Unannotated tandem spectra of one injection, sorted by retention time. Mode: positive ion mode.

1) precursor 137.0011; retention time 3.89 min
# Ion m/z|intensity
90.004|0.080
95.087|0.103
97.995|1.000
99.991|0.094
106.998|0.921
115.853|0.080
116.004|0.243
116.928|0.077
119.998|0.084
121.042|0.099
121.090|0.091
124.989|0.120
134.916|0.080
134.981|0.099

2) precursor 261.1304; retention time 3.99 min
# Ion m/z|intensity
129.072|0.087
140.932|0.089
176.003|0.087
180.946|0.132
184.035|0.109
192.001|0.096
215.982|0.089
228.953|0.091
235.122|0.107
258.275|0.093
259.124|0.136
259.162|0.140
259.294|0.098
261.132|1.000

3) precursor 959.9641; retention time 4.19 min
# Ion m/z|intensity
265.967|0.041
554.862|0.048
610.744|0.044
682.713|0.040
721.818|0.043
764.837|0.042
767.950|0.043
768.894|0.043
819.165|0.049
859.308|0.048
860.598|0.047
876.210|0.045
958.027|0.091
959.965|1.000

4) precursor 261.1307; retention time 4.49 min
# Ion m/z|intensity
136.960|0.052
149.982|0.053
153.074|0.055
178.947|0.057
179.036|0.078
179.961|0.055
180.946|0.056
181.126|0.053
184.024|0.096
203.994|0.062
226.062|0.066
259.120|0.063
259.153|0.101
261.131|1.000

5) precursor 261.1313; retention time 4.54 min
# Ion m/z|intensity
149.041|0.061
160.967|0.064
161.126|0.079
162.973|0.081
165.122|0.061
178.946|0.068
179.973|0.071
190.946|0.066
200.978|0.089
204.006|0.082
218.934|0.077
259.169|0.060
259.279|0.066
261.131|1.000

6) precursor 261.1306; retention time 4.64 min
# Ion m/z|intensity
149.024|0.063
179.106|0.075
179.963|0.116
197.977|0.066
201.062|0.059
204.965|0.076
209.143|0.060
217.960|0.066
219.998|0.063
221.018|0.073
230.125|0.067
231.087|0.095
259.283|0.132
261.131|1.000

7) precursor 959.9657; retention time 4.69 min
# Ion m/z|intensity
175.961|0.039
474.821|0.042
546.074|0.037
648.752|0.036
780.120|0.039
827.238|0.044
848.113|0.037
880.692|0.035
880.810|0.035
898.250|0.040
899.664|0.034
908.791|0.038
957.981|0.075
959.965|1.000

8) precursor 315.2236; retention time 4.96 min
# Ion m/z|intensity
107.967|0.102
179.965|0.093
204.105|0.078
214.920|0.078
227.071|0.108
231.902|0.108
233.024|0.082
235.959|0.097
236.962|0.084
277.717|0.082
282.119|0.188
283.046|0.095
313.209|0.297
315.225|1.000

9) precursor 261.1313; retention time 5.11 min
# Ion m/z|intensity
150.949|0.080
158.021|0.071
173.924|0.067
174.042|0.068
174.991|0.080
178.954|0.081
179.964|0.200
180.953|0.080
219.114|0.068
220.054|0.078
258.277|0.129
259.113|0.097
259.282|0.176
261.131|1.000

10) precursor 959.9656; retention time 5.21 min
# Ion m/z|intensity
301.198|0.041
371.914|0.046
645.233|0.059
713.909|0.043
739.716|0.051
780.709|0.044
836.768|0.040
883.736|0.047
886.869|0.055
895.174|0.040
906.859|0.054
940.959|0.048
943.079|0.043
959.965|1.000

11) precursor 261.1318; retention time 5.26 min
# Ion m/z|intensity
127.083|0.084
162.980|0.081
163.978|0.075
181.040|0.064
181.962|0.067
184.030|0.078
217.138|0.062
227.927|0.062
236.911|0.071
242.107|0.067
258.288|0.075
259.111|0.115
259.284|0.340
261.132|1.000

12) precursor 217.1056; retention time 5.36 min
# Ion m/z|intensity
99.133|0.088
100.080|0.126
134.978|0.114
136.937|0.102
136.998|0.090
163.131|0.108
164.093|0.114
173.064|0.104
176.117|0.086
178.053|0.092
194.116|0.104
203.105|0.084
215.134|0.122
217.104|1.000

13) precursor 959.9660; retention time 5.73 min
# Ion m/z|intensity
376.890|0.044
512.836|0.044
605.624|0.045
701.214|0.067
743.646|0.054
783.676|0.038
822.631|0.044
847.858|0.043
851.408|0.041
876.315|0.056
880.385|0.049
888.500|0.039
914.355|0.041
959.964|1.000

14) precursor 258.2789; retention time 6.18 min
# Ion m/z|intensity
122.078|0.077
133.942|0.089
147.115|0.161
147.195|0.096
156.170|0.089
178.995|0.086
179.962|0.126
189.006|0.103
189.088|0.087
208.113|0.084
219.936|0.093
242.968|0.093
254.093|0.087
258.280|1.000

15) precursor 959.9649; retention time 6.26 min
# Ion m/z|intensity
226.955|0.136
552.249|0.060
810.738|0.048
847.637|0.059
850.746|0.048
857.412|0.053
863.185|0.061
871.285|0.053
872.778|0.054
883.997|0.054
909.654|0.052
910.303|0.053
926.224|0.081
959.964|1.000

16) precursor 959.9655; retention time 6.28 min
# Ion m/z|intensity
162.133|0.053
226.959|0.128
259.909|0.053
330.241|0.054
441.964|0.054
477.921|0.054
498.927|0.064
683.534|0.063
692.822|0.054
702.874|0.054
781.760|0.073
900.284|0.054
917.096|0.066
959.963|1.000

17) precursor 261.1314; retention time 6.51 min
# Ion m/z|intensity
162.925|0.054
162.983|0.058
178.944|0.093
191.169|0.058
196.807|0.057
197.981|0.055
231.968|0.069
234.021|0.058
241.203|0.063
259.107|0.078
259.182|0.058
259.214|0.053
259.277|0.299
261.132|1.000

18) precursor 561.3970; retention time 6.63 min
# Ion m/z|intensity
226.953|0.127
345.858|0.084
422.874|0.068
423.144|0.076
434.826|0.070
453.168|0.070
470.002|0.068
480.999|0.086
519.490|0.095
520.006|0.073
528.490|0.111
539.019|0.079
539.980|0.070
561.396|1.000

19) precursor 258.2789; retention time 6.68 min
# Ion m/z|intensity
105.067|0.077
105.130|0.078
162.914|0.078
173.979|0.077
175.951|0.080
179.962|0.120
189.050|0.084
189.166|0.075
228.041|0.078
240.110|0.092
256.239|0.089
256.268|0.110
256.302|0.084
258.277|1.000

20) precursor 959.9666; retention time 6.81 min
# Ion m/z|intensity
265.967|0.055
268.971|0.059
655.807|0.068
732.384|0.064
757.819|0.069
777.715|0.059
808.790|0.069
822.186|0.056
862.192|0.064
869.911|0.057
910.646|0.057
922.528|0.057
957.992|0.069
959.961|1.000

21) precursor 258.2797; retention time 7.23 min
# Ion m/z|intensity
120.000|0.097
125.096|0.123
137.095|0.103
165.053|0.097
172.886|0.097
178.949|0.097
206.197|0.105
214.918|0.087
224.201|0.087
232.923|0.087
256.185|0.086
256.265|0.187
256.301|0.139
258.278|1.000

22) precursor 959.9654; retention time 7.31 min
# Ion m/z|intensity
226.949|0.103
265.967|0.063
301.174|0.067
310.972|0.061
428.166|0.055
518.979|0.066
574.789|0.061
688.790|0.056
862.876|0.057
870.787|0.057
890.269|0.063
939.690|0.060
958.029|0.057
959.966|1.000

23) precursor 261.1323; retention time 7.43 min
# Ion m/z|intensity
132.905|0.072
161.096|0.063
198.147|0.078
198.988|0.068
215.257|0.074
219.936|0.105
235.201|0.074
241.949|0.062
256.258|0.063
258.276|0.110
259.113|0.072
259.153|0.068
259.286|0.087
261.132|1.000

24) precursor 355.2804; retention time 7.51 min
# Ion m/z|intensity
199.078|0.082
220.934|0.104
270.927|0.073
277.140|0.064
288.926|0.267
308.883|0.076
312.680|0.076
313.120|0.083
324.096|0.073
337.142|0.065
339.272|0.073
352.242|0.074
353.139|0.070
355.281|1.000

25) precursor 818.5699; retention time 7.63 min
# Ion m/z|intensity
139.149|0.050
204.096|0.046
268.099|0.048
297.009|0.045
306.921|0.045
337.266|0.045
380.861|0.045
539.276|0.050
542.323|0.162
544.336|0.045
714.984|0.051
815.513|0.116
816.520|0.048
818.570|1.000

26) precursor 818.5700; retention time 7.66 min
# Ion m/z|intensity
129.065|0.035
158.968|0.046
220.935|0.041
226.954|0.091
265.970|0.037
268.091|0.062
270.118|0.038
354.274|0.038
493.825|0.036
530.899|0.050
543.353|0.038
729.323|0.038
808.377|0.037
818.572|1.000

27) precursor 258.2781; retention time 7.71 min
# Ion m/z|intensity
93.072|0.091
97.098|0.098
141.135|0.091
159.933|0.096
179.965|0.169
188.859|0.087
188.985|0.091
194.180|0.083
214.912|0.089
216.113|0.083
219.120|0.089
229.046|0.106
256.265|1.000
258.279|0.838

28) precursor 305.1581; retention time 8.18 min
# Ion m/z|intensity
107.084|0.093
149.024|0.066
169.097|0.095
176.924|0.076
225.192|0.064
225.984|0.073
231.014|0.090
250.014|0.073
262.132|0.064
265.863|0.112
276.237|0.069
302.208|0.083
303.103|0.095
305.159|1.000

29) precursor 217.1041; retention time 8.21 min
# Ion m/z|intensity
122.056|0.160
125.987|0.105
147.084|0.088
153.962|0.122
161.108|0.112
174.084|0.105
180.943|0.097
194.963|0.109
198.954|0.084
204.142|0.088
214.151|0.112
215.125|0.202
215.219|0.088
217.104|1.000

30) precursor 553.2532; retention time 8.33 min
# Ion m/z|intensity
119.957|0.096
137.135|0.082
226.952|0.094
241.039|0.102
334.894|0.089
463.475|0.091
527.992|0.102
531.009|0.107
539.489|0.086
540.998|0.094
550.633|0.141
551.356|0.189
551.467|0.089
553.255|1.000

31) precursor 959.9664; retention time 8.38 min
# Ion m/z|intensity
220.069|0.101
226.955|0.133
242.915|0.108
298.926|0.083
336.883|0.093
350.910|0.133
692.839|0.104
732.653|0.089
834.426|0.104
894.335|0.085
911.847|0.106
912.340|0.095
933.149|0.095
959.971|1.000

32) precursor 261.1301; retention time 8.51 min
# Ion m/z|intensity
162.965|0.064
185.038|0.048
190.976|0.059
222.906|0.053
246.077|0.048
258.281|0.045
259.083|0.043
259.117|0.112
259.201|0.059
259.280|0.058
261.131|1.000

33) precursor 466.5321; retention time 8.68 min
# Ion m/z|intensity
158.968|0.073
169.035|0.077
209.117|0.092
239.142|0.070
309.142|0.100
315.166|0.097
339.239|0.071
398.895|0.095
418.270|0.078
418.352|0.077
443.196|0.082
449.391|0.092
463.775|0.213
466.534|1.000

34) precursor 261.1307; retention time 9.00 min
# Ion m/z|intensity
108.873|0.041
179.952|0.045
184.884|0.056
187.077|0.050
199.131|0.052
214.178|0.042
221.951|0.046
224.136|0.040
242.054|0.038
258.276|0.049
259.029|0.046
259.100|0.080
259.280|0.042
261.132|1.000

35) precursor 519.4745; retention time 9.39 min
# Ion m/z|intensity
165.206|0.444
214.842|0.491
270.309|0.454
286.906|0.444
297.291|0.370
333.178|0.463
362.927|0.426
439.161|0.407
516.375|0.380
516.531|0.370
516.873|0.417
517.223|0.509
517.309|0.481
519.475|1.000

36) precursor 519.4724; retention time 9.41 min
# Ion m/z|intensity
214.152|0.833
255.981|1.000
263.270|0.684
402.846|0.684
408.804|0.684
414.182|0.767
415.824|0.833
418.238|0.800
448.153|0.750
478.214|0.700
483.797|0.717
486.291|0.717
486.765|0.867
517.456|0.750

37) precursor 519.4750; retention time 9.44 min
# Ion m/z|intensity
233.112|0.307
235.974|0.218
261.108|0.207
270.314|0.240
272.091|0.279
306.890|0.218
318.867|0.324
357.017|0.201
365.361|0.212
372.256|0.251
435.233|0.262
516.389|0.296
517.373|0.224
519.476|1.000

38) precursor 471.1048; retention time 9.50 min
# Ion m/z|intensity
115.075|0.047
129.146|0.050
172.114|0.106
174.121|0.045
200.948|0.065
226.954|0.072
268.029|0.050
450.951|0.046
467.288|0.052
467.539|0.110
468.302|0.078
468.794|0.052
469.296|0.049
471.104|1.000

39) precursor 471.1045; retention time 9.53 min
# Ion m/z|intensity
130.994|0.061
172.115|0.085
173.116|0.064
200.868|0.048
220.128|0.041
225.930|0.053
228.200|0.042
265.957|0.059
395.171|0.045
402.886|0.054
468.541|0.056
469.221|0.046
469.297|0.044
471.104|1.000

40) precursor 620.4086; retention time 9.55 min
# Ion m/z|intensity
202.046|0.079
226.949|0.146
305.180|0.086
332.078|0.079
338.250|0.097
367.251|0.080
383.296|0.080
443.338|0.076
609.918|0.082
617.426|0.123
617.931|0.191
618.335|0.080
618.577|0.083
620.410|1.000

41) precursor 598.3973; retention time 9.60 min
# Ion m/z|intensity
158.968|0.084
189.105|0.078
226.953|0.124
289.161|0.075
361.927|0.087
578.589|0.098
578.719|0.072
595.384|0.349
595.660|0.081
595.927|0.104
596.402|0.105
596.420|0.216
596.592|0.080
598.395|1.000

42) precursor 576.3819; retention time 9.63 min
# Ion m/z|intensity
133.082|0.067
158.958|0.067
169.198|0.067
199.126|0.075
243.184|0.080
306.885|0.130
350.139|0.071
480.018|0.076
565.400|0.078
565.898|0.146
573.343|0.069
573.404|0.083
573.515|0.082
576.386|1.000

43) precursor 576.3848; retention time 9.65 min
# Ion m/z|intensity
133.089|0.076
142.938|0.048
219.126|0.047
226.950|0.085
306.886|0.047
362.930|0.056
442.162|0.050
565.419|0.066
565.899|0.079
566.408|0.051
573.408|0.059
573.909|0.079
574.847|0.049
576.383|1.000

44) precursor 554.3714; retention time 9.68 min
# Ion m/z|intensity
177.115|0.076
232.129|0.068
246.262|0.064
272.255|0.070
470.455|0.063
551.357|0.106
551.502|0.091
551.625|0.127
551.888|0.106
552.282|0.072
552.354|0.292
552.631|0.124
552.805|0.072
554.370|1.000

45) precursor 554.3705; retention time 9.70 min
# Ion m/z|intensity
188.101|0.041
464.509|0.037
509.992|0.040
521.890|0.046
543.378|0.068
544.890|0.040
550.621|0.078
551.350|0.077
551.628|0.120
551.837|0.058
552.370|0.086
552.388|0.074
552.633|0.065
554.372|1.000

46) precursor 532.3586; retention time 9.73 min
# Ion m/z|intensity
144.073|0.083
221.143|0.090
228.125|0.076
254.163|0.102
298.171|0.135
380.818|0.077
393.214|0.080
408.808|0.079
521.881|0.141
522.868|0.080
529.368|0.153
529.412|0.102
530.418|0.080
532.358|1.000

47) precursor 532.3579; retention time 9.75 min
# Ion m/z|intensity
158.963|0.034
226.952|0.027
303.253|0.027
329.240|0.033
453.770|0.028
465.217|0.053
471.797|0.028
521.349|0.027
521.863|0.038
529.304|0.044
529.360|0.042
529.464|0.042
530.388|0.050
532.360|1.000

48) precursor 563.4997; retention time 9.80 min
# Ion m/z|intensity
158.966|0.026
226.953|0.084
227.951|0.026
288.918|0.042
294.942|0.044
329.327|0.026
359.749|0.026
362.927|0.093
430.908|0.035
526.359|0.026
532.358|0.038
532.856|0.030
561.367|0.066
563.499|1.000

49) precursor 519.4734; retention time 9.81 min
# Ion m/z|intensity
133.082|0.202
182.895|0.197
270.311|0.277
271.327|0.229
317.903|0.197
382.299|0.213
382.840|0.213
385.954|0.202
435.399|0.229
510.311|0.213
516.484|0.298
517.293|0.277
517.369|0.548
519.474|1.000

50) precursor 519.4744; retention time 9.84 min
# Ion m/z|intensity
219.898|0.266
222.993|0.305
236.216|0.279
270.315|0.338
306.889|0.286
453.660|0.260
459.354|0.253
464.521|0.266
488.826|0.351
516.281|0.318
517.224|0.253
517.339|0.318
517.364|0.493
519.468|1.000

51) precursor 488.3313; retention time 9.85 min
# Ion m/z|intensity
166.090|0.137
188.110|0.112
218.913|0.075
384.161|0.083
406.216|0.081
427.228|0.096
449.224|0.081
450.440|0.098
452.804|0.081
477.344|0.088
485.277|0.079
485.868|0.096
486.506|0.079
488.333|1.000

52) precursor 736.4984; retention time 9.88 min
# Ion m/z|intensity
171.106|0.118
226.951|0.148
331.915|0.100
375.327|0.118
428.423|0.296
430.436|0.528
431.443|0.212
447.913|0.142
498.900|0.148
732.467|0.224
732.755|0.118
733.472|0.146
734.478|0.586
736.501|1.000

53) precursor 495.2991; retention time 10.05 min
# Ion m/z|intensity
158.966|0.033
226.952|0.276
362.929|0.054
379.216|0.022
413.279|0.023
430.913|0.041
432.460|0.024
443.099|0.022
463.277|0.022
479.484|0.023
490.826|0.024
492.304|0.027
493.454|0.025
495.299|1.000

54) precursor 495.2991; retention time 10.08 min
# Ion m/z|intensity
90.983|0.039
97.099|0.031
226.952|0.340
232.135|0.030
254.290|0.029
288.922|0.041
361.957|0.030
362.921|0.071
396.873|0.028
430.179|0.034
471.799|0.048
492.549|0.033
493.660|0.039
495.300|1.000

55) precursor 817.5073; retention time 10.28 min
# Ion m/z|intensity
362.931|0.148
446.877|0.106
472.486|0.097
591.497|0.086
592.509|0.138
813.637|0.314
814.528|0.097
814.651|0.275
814.722|0.087
815.436|0.076
815.513|0.221
815.635|0.086
816.001|0.079
817.511|1.000

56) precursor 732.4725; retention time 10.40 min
# Ion m/z|intensity
226.951|0.280
228.811|0.107
320.861|0.138
362.921|0.119
428.426|0.484
429.428|0.127
430.436|0.378
430.914|0.279
431.441|0.174
728.465|0.119
729.474|0.135
730.462|0.339
730.563|0.236
732.475|1.000

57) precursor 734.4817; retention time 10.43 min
# Ion m/z|intensity
158.968|0.148
226.954|0.141
231.102|0.098
428.424|0.397
429.426|0.179
430.306|0.098
430.443|1.000
430.912|0.167
431.450|0.265
522.590|0.122
730.457|0.113
731.473|0.120
732.471|0.399
734.483|0.286

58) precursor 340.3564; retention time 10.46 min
# Ion m/z|intensity
121.012|0.070
137.140|0.088
212.210|0.074
248.961|0.057
307.252|0.077
338.213|0.065
338.331|0.072
340.356|1.000

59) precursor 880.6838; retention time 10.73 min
# Ion m/z|intensity
226.954|0.323
293.289|0.115
430.910|0.146
473.343|0.111
534.519|0.119
605.899|0.158
608.878|0.139
709.959|0.119
743.625|0.111
816.530|0.252
877.565|0.109
877.609|0.260
878.581|0.180
880.683|1.000

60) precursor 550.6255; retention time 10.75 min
# Ion m/z|intensity
121.106|0.109
188.069|0.078
200.101|0.087
264.871|0.102
336.927|0.080
388.324|0.104
442.321|0.092
465.255|0.116
492.542|0.128
547.356|0.085
547.505|0.175
548.511|0.085
548.832|0.080
550.627|1.000

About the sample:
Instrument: maXis
Study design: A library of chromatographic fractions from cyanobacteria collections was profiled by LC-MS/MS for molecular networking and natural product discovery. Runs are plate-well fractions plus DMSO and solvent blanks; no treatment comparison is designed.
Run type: blank
Method: LC-ESI-qToF MS/MS, maXis
Data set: Cyanobacteria
